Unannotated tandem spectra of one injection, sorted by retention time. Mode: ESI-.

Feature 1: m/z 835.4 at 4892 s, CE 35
589.9 / 5
591.9 / 5
599.4 / 100
600.4 / 31
601.3 / 8

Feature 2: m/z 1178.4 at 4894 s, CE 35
465.1 / 18
506.9 / 21
525.0 / 21
608.1 / 8
626.0 / 4
668.1 / 100
669.2 / 21
710.0 / 58
711.1 / 7
727.7 / 5

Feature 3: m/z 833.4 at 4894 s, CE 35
590.0 / 8
592.0 / 5
599.4 / 100
600.4 / 25

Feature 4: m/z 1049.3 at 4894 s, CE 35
465.1 / 8
506.9 / 13
524.8 / 25
625.8 / 7
668.1 / 84
710.0 / 100
728.0 / 21

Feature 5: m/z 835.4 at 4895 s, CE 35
591.9 / 6
599.4 / 100
600.3 / 30
601.4 / 6

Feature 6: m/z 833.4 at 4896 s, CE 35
589.9 / 11
591.9 / 4
599.3 / 100
600.3 / 28

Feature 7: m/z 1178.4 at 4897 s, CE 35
465.1 / 13
506.9 / 23
524.8 / 19
608.1 / 10
625.7 / 6
668.1 / 100
669.2 / 22
710.0 / 67
711.1 / 13
727.8 / 5

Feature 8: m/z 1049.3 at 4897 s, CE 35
465.1 / 6
507.0 / 14
524.8 / 18
625.8 / 8
668.1 / 93
710.0 / 100
710.9 / 4
727.9 / 22

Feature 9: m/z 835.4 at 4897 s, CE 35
592.0 / 4
599.4 / 100
600.3 / 34
601.4 / 7

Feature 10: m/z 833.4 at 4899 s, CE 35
589.9 / 10
599.3 / 100
600.4 / 32

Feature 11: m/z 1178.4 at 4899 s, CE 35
465.1 / 16
506.9 / 20
524.8 / 19
608.2 / 9
625.8 / 4
668.1 / 100
669.2 / 20
710.0 / 61
711.2 / 12
727.9 / 6

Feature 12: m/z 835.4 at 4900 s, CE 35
592.0 / 4
599.4 / 100
600.4 / 36
601.4 / 7

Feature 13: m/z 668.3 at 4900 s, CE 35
202.2 / 16
244.0 / 16
262.1 / 77
304.0 / 15
321.9 / 6
405.2 / 29
406.1 / 8
447.0 / 100
448.1 / 19
465.1 / 31
608.8 / 19
610.8 / 19
626.2 / 32
627.3 / 7

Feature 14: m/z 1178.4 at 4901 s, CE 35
465.1 / 13
506.9 / 15
524.7 / 16
608.1 / 8
625.9 / 6
668.1 / 100
669.2 / 16
710.0 / 53
711.1 / 11

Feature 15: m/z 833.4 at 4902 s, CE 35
590.0 / 9
599.3 / 100
600.3 / 26

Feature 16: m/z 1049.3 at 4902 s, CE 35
465.1 / 7
507.1 / 16
524.9 / 19
625.7 / 7
668.1 / 80
669.2 / 5
710.0 / 100
710.9 / 6
727.8 / 19

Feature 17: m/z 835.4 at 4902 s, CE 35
592.0 / 4
599.3 / 100
600.3 / 34
601.4 / 5

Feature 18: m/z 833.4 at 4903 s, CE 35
589.9 / 10
592.0 / 5
599.4 / 100
600.4 / 33

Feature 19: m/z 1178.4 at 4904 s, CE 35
465.2 / 13
506.9 / 22
524.9 / 18
608.2 / 9
625.8 / 5
668.1 / 100
669.1 / 20
710.0 / 65
711.0 / 14
727.8 / 7

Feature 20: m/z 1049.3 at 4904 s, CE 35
465.1 / 8
507.0 / 16
524.8 / 29
608.1 / 5
625.8 / 8
668.0 / 85
669.2 / 6
710.0 / 100
711.0 / 8
728.0 / 19

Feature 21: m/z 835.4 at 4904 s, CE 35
599.3 / 100
600.3 / 35
601.2 / 6

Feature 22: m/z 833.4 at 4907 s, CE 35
590.0 / 13
592.0 / 5
599.3 / 100
600.4 / 30

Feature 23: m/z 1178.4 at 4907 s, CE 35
465.1 / 13
506.9 / 22
524.9 / 18
608.1 / 10
625.9 / 5
668.0 / 100
669.0 / 17
710.0 / 62
711.0 / 8
727.8 / 6

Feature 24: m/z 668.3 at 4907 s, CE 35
202.1 / 11
244.1 / 11
262.2 / 66
303.9 / 10
405.1 / 21
446.9 / 100
448.1 / 22
465.2 / 26
466.2 / 6
608.6 / 24
610.7 / 14
611.7 / 6
626.1 / 30
627.2 / 5

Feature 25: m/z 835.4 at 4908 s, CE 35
592.0 / 6
599.3 / 100
600.3 / 37
601.3 / 7

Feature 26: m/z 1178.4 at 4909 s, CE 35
465.1 / 15
506.9 / 20
524.8 / 17
608.1 / 9
668.1 / 100
669.2 / 17
710.0 / 62
711.1 / 9
727.9 / 6

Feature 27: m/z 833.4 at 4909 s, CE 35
589.9 / 9
599.3 / 100
600.3 / 28

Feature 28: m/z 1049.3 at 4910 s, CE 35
465.0 / 7
506.9 / 18
524.9 / 20
608.2 / 5
625.9 / 8
668.1 / 84
710.0 / 100
727.9 / 20

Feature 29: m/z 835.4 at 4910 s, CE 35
599.3 / 100
600.3 / 46
601.4 / 8

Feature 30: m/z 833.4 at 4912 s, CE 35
590.0 / 11
591.1 / 5
592.0 / 4
599.3 / 100
600.4 / 36

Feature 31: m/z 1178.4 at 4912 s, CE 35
465.1 / 12
506.9 / 21
524.8 / 17
608.1 / 9
668.1 / 100
669.1 / 21
710.0 / 61
711.1 / 12
728.0 / 5

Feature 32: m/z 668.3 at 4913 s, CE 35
202.1 / 15
243.9 / 7
262.0 / 92
263.0 / 7
303.9 / 8
321.9 / 8
405.1 / 29
446.9 / 100
447.9 / 15
465.1 / 34
608.2 / 8
608.8 / 10
610.7 / 13
626.2 / 29

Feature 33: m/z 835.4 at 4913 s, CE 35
599.3 / 100
600.3 / 34
601.3 / 6

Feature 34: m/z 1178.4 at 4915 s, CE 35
465.1 / 15
506.9 / 19
524.8 / 20
608.1 / 9
625.8 / 5
668.1 / 100
669.1 / 18
710.0 / 61
711.0 / 12
727.7 / 7

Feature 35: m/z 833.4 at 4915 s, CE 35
589.9 / 9
599.3 / 100
600.4 / 34

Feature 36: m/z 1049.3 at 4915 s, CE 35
465.2 / 11
506.9 / 16
524.8 / 24
608.1 / 4
625.8 / 10
668.1 / 88
669.0 / 5
710.0 / 100
728.0 / 23

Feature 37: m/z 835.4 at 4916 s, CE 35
591.9 / 4
599.3 / 100
600.3 / 32
601.3 / 8

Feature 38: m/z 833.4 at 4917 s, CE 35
589.9 / 11
592.0 / 5
599.3 / 100
600.3 / 33

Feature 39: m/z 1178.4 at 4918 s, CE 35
465.2 / 17
506.9 / 19
524.8 / 18
608.2 / 9
625.8 / 5
668.1 / 100
669.0 / 18
709.9 / 62
711.0 / 12
727.9 / 4

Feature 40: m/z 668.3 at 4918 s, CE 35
202.0 / 8
244.0 / 8
262.0 / 76
303.9 / 10
405.0 / 21
406.2 / 7
447.0 / 100
448.1 / 19
465.2 / 30
608.3 / 12
610.8 / 18
611.7 / 7
626.1 / 37
627.2 / 8

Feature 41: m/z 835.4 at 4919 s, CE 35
592.0 / 4
599.3 / 100
600.3 / 37
601.3 / 8

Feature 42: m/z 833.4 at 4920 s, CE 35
590.0 / 9
599.3 / 100
600.4 / 32

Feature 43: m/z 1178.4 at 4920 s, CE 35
465.1 / 16
506.9 / 20
524.9 / 24
608.3 / 8
625.8 / 5
668.0 / 100
669.2 / 19
710.0 / 66
711.1 / 13
727.8 / 6

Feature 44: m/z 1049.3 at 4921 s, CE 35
465.0 / 8
506.9 / 14
525.0 / 18
608.1 / 5
626.0 / 6
668.1 / 82
669.1 / 5
710.0 / 100
727.9 / 21

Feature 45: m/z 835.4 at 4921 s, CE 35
592.0 / 6
599.3 / 100
600.3 / 35
601.3 / 7

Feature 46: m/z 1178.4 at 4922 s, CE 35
465.0 / 15
507.0 / 19
524.9 / 17
608.2 / 9
625.6 / 4
668.1 / 100
669.2 / 17
710.0 / 64
711.1 / 9
727.7 / 6

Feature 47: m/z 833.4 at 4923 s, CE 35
589.9 / 9
599.3 / 100
600.4 / 30

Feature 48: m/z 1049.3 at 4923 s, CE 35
465.1 / 7
507.0 / 16
524.9 / 18
608.1 / 5
625.7 / 9
668.1 / 96
709.4 / 7
710.0 / 100
727.9 / 20

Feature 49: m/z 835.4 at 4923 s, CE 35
591.9 / 5
599.3 / 100
600.3 / 34
601.3 / 7

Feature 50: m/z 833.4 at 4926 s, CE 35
590.0 / 9
591.9 / 5
599.3 / 100
600.3 / 27

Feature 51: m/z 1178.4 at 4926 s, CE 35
465.0 / 15
507.0 / 17
524.9 / 18
608.1 / 7
668.1 / 100
669.2 / 20
710.0 / 69
711.2 / 11
727.8 / 7

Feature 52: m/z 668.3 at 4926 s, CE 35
202.0 / 12
244.1 / 14
262.1 / 99
263.1 / 7
304.0 / 12
405.2 / 25
447.0 / 100
448.1 / 20
465.1 / 32
608.1 / 6
608.8 / 19
609.8 / 8
610.8 / 14
626.1 / 33

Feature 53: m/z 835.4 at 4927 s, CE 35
592.0 / 5
599.4 / 100
600.4 / 30
601.5 / 10

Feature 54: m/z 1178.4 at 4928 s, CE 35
465.0 / 12
506.9 / 23
524.7 / 19
608.1 / 9
625.8 / 5
668.1 / 100
669.1 / 17
709.9 / 67
711.1 / 13
727.8 / 6

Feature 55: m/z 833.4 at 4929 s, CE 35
589.9 / 9
599.3 / 100
600.4 / 33

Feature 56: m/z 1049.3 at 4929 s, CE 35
465.2 / 6
507.1 / 13
524.8 / 21
625.9 / 5
668.1 / 75
710.0 / 100
727.8 / 21

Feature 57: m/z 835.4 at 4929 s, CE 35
591.9 / 5
599.3 / 100
600.3 / 38
601.3 / 9

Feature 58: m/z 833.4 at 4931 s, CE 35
589.9 / 11
592.0 / 4
599.3 / 100
600.3 / 28

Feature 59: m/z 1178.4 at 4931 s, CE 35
465.1 / 16
507.0 / 20
524.7 / 23
608.1 / 11
625.9 / 5
668.1 / 100
669.1 / 22
710.1 / 72
711.1 / 13
727.8 / 7

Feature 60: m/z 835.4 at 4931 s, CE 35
599.4 / 100
600.3 / 33
601.3 / 7

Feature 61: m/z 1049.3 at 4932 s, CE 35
465.1 / 10
507.1 / 14
524.8 / 26
625.7 / 7
668.1 / 92
669.2 / 8
710.0 / 100
711.0 / 9
728.0 / 18

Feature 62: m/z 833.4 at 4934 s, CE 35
589.8 / 10
599.3 / 100
600.3 / 33

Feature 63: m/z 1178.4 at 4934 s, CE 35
465.1 / 15
507.1 / 23
524.8 / 23
608.2 / 8
625.6 / 4
668.1 / 100
669.2 / 20
710.0 / 72
711.1 / 12

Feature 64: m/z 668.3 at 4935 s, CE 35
202.0 / 19
244.0 / 9
262.0 / 100
263.0 / 7
303.9 / 14
405.2 / 33
447.0 / 100
448.1 / 19
465.1 / 32
608.8 / 16
610.8 / 18
611.8 / 7
626.2 / 33
627.3 / 6

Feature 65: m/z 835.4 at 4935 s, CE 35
599.3 / 100
600.3 / 28
601.4 / 7

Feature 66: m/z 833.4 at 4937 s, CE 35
590.0 / 10
592.0 / 5
599.4 / 100
600.3 / 34

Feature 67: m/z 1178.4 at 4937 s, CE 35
465.1 / 15
506.9 / 20
524.9 / 18
608.1 / 9
625.8 / 4
668.1 / 100
669.2 / 15
710.0 / 60
711.0 / 10
727.9 / 5

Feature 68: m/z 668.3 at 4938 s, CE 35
202.1 / 14
244.1 / 12
262.1 / 77
263.1 / 7
304.0 / 9
405.1 / 25
447.0 / 100
448.0 / 14
465.0 / 20
608.6 / 28
610.7 / 17
611.7 / 6
626.1 / 31
627.1 / 8

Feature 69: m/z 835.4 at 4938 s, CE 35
591.8 / 4
599.3 / 100
600.3 / 33
601.3 / 4

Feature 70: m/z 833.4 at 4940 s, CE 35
589.9 / 8
599.3 / 100
600.3 / 33

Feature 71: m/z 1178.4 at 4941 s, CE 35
465.1 / 15
507.0 / 18
524.8 / 21
608.0 / 10
625.8 / 5
668.1 / 100
669.2 / 15
710.0 / 63
711.0 / 10
727.7 / 5

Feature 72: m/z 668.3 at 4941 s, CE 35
202.0 / 12
244.1 / 12
262.1 / 70
304.0 / 12
405.1 / 30
447.0 / 100
448.1 / 19
465.1 / 32
608.5 / 21
609.4 / 7
610.7 / 17
611.9 / 6
626.1 / 25
627.2 / 7

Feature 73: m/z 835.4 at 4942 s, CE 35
591.9 / 4
599.4 / 100
600.3 / 31
601.3 / 6

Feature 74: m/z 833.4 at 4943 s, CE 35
590.0 / 12
599.3 / 100
600.3 / 36

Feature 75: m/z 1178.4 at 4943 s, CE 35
465.0 / 15
506.9 / 24
524.9 / 19
608.1 / 10
625.8 / 5
668.1 / 100
669.1 / 17
710.0 / 68
711.1 / 14

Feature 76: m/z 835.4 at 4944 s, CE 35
591.7 / 5
599.3 / 100
600.3 / 34
601.4 / 8

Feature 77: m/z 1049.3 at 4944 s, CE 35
465.1 / 7
507.0 / 14
524.8 / 22
626.0 / 5
668.1 / 84
710.0 / 100
727.8 / 21

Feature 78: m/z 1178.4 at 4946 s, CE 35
465.1 / 17
506.9 / 20
524.8 / 21
608.0 / 8
668.1 / 100
669.1 / 23
710.0 / 68
711.1 / 13
727.9 / 5

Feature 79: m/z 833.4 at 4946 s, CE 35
590.0 / 7
592.1 / 4
599.4 / 100
600.5 / 31

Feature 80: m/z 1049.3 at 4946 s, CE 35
465.2 / 9
507.0 / 12
524.8 / 18
608.3 / 4
625.6 / 7
668.1 / 76
669.2 / 5
710.0 / 100
711.1 / 6
727.9 / 18

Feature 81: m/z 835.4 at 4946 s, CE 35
599.3 / 100
600.3 / 34
601.4 / 7

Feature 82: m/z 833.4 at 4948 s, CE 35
589.9 / 8
599.3 / 100
600.4 / 32

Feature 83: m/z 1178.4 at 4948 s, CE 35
465.1 / 17
506.9 / 21
524.8 / 17
608.1 / 9
625.8 / 5
668.1 / 100
669.1 / 19
710.0 / 68
711.1 / 8
727.8 / 6

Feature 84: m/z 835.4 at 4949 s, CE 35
599.3 / 100
600.3 / 35
601.4 / 7

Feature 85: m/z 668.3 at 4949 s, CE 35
202.1 / 14
244.1 / 12
262.0 / 86
304.0 / 11
405.2 / 34
447.0 / 100
447.9 / 15
465.1 / 30
466.3 / 7
608.1 / 8
608.7 / 20
610.8 / 16
626.2 / 36
627.2 / 8

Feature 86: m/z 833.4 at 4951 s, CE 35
589.8 / 9
599.3 / 100
600.4 / 33

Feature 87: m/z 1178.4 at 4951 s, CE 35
465.2 / 15
506.9 / 19
524.9 / 19
608.2 / 7
625.7 / 4
668.1 / 100
669.2 / 19
710.0 / 64
711.1 / 13
727.8 / 5

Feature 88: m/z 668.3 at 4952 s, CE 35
202.1 / 15
244.0 / 13
262.1 / 93
303.7 / 7
321.9 / 11
405.0 / 26
446.5 / 12
447.1 / 100
448.0 / 19
465.1 / 35
608.2 / 6
608.8 / 18
610.7 / 16
626.0 / 27

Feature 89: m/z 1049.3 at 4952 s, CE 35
465.2 / 8
507.0 / 14
524.8 / 26
608.1 / 5
625.7 / 8
668.1 / 83
710.0 / 100
711.1 / 5
727.9 / 21

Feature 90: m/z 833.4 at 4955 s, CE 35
589.9 / 10
599.3 / 100
600.4 / 33

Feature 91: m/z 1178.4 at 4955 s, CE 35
465.1 / 15
507.0 / 18
524.8 / 20
608.1 / 9
625.7 / 6
668.1 / 100
669.2 / 15
710.0 / 65
711.1 / 12
727.9 / 5
